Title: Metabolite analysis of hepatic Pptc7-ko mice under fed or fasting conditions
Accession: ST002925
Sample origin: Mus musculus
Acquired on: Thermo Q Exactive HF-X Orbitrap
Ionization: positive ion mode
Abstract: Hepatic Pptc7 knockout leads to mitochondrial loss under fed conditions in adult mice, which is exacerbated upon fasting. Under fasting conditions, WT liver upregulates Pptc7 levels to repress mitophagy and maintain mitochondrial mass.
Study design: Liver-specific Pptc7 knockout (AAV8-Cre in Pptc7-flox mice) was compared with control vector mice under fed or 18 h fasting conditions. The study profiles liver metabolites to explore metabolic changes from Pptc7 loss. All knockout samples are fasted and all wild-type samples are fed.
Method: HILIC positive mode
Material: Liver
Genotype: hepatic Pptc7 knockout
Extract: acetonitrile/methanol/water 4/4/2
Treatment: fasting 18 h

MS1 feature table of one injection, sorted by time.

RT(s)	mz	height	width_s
635	100.0872	1.6e6	13
635	479.1498	1.4e6	4
635	228.0975	1.3e6	5
635	199.1008	1.0e6	5
635	228.0799	8.9e5	5
635	92.0168	8.1e5	2
635	255.0970	6.1e5	8
635	259.0854	5.8e5	6
635	215.0959	5.5e5	5
635	497.1396	5.5e5	4
635	206.0848	5.1e5	5
635	201.1165	4.7e5	5
635	273.1271	4.7e5	5
635	208.0874	4.4e5	4
635	220.1053	4.3e5	4
635	230.3227	3.7e5	5
635	159.0761	3.4e5	6
635	229.8718	3.2e5	3
635	174.0305	3.2e5	3
635	113.1075	2.8e5	54
635	102.0664	2.8e5	4
635	182.0744	2.7e5	5
636	184.0900	2.6e6	5
636	243.0905	7.3e5	5
636	138.0579	6.9e5	9
636	517.1888	4.9e5	3
636	109.0762	3.8e5	10
636	200.0848	3.5e5	5
636	271.1395	3.5e5	5
636	686.2561	3.1e5	2
636	231.0928	2.0e6	5
636	361.1645	1.4e6	5
636	411.1624	1.1e6	3
636	229.1291	9.1e5	5
636	381.1365	8.0e5	3
636	227.1137	6.7e5	5
636	688.2723	5.2e5	3
636	398.0944	5.0e5	3
636	114.0914	4.2e5	7
636	310.1146	4.1e5	3
636	473.1627	4.0e5	3
636	490.1891	3.6e5	3
636	230.9531	3.5e5	4
636	326.1095	3.5e5	3
636	143.0271	2.7e5	4
637	169.9855	3.0e6	2
637	291.0979	1.7e6	3
637	303.1114	1.7e6	3
637	246.0903	1.6e6	5
637	154.1336	1.4e6	5
637	541.2046	1.4e6	3
637	379.1207	1.3e6	3
637	245.0832	1.2e6	7
637	305.1269	1.0e6	3
637	331.1938	9.7e5	9
637	349.0992	8.5e5	3
637	789.1663	7.7e5	2
637	328.1748	7.5e5	8
637	322.1853	6.4e5	5
637	277.0960	5.7e5	6
637	334.0978	5.6e5	3
637	347.1489	5.4e5	3
637	185.0979	5.2e5	3
637	168.1129	5.0e5	5
637	232.1172	4.4e5	6
637	212.1030	3.9e5	7
637	694.3786	3.4e5	3
637	273.1371	3.1e5	3
637	302.3048	3.0e5	5
637	413.1780	2.8e5	3
637	420.1060	2.7e5	3
637	274.1101	2.7e6	5
637	582.0601	2.0e6	4
637	562.0928	1.2e6	4
637	301.0959	1.2e6	4
637	328.0899	1.1e6	4
637	404.2271	8.6e5	4
637	498.2044	7.2e5	3
637	519.2225	6.4e5	3
637	192.1227	4.2e5	5
637	385.1281	2.8e5	7
638	92.0169	3.5e6	4
638	111.0305	2.5e6	4
638	151.0533	1.8e6	4
638	212.0948	1.2e6	11
638	111.0266	9.6e5	4
638	348.0696	6.8e5	4
638	772.4718	4.8e5	3
638	849.2043	4.6e5	4
638	558.2432	4.5e5	3
638	579.2616	4.3e5	2
638	345.1872	4.2e5	4
638	111.0242	3.7e5	4
638	210.0426	3.5e5	2
638	161.0917	2.0e6	4
638	116.0707	1.9e6	10
638	136.0616	1.8e6	9
638	215.1023	1.3e6	5
638	188.0041	1.2e6	3
638	368.1113	8.7e5	3
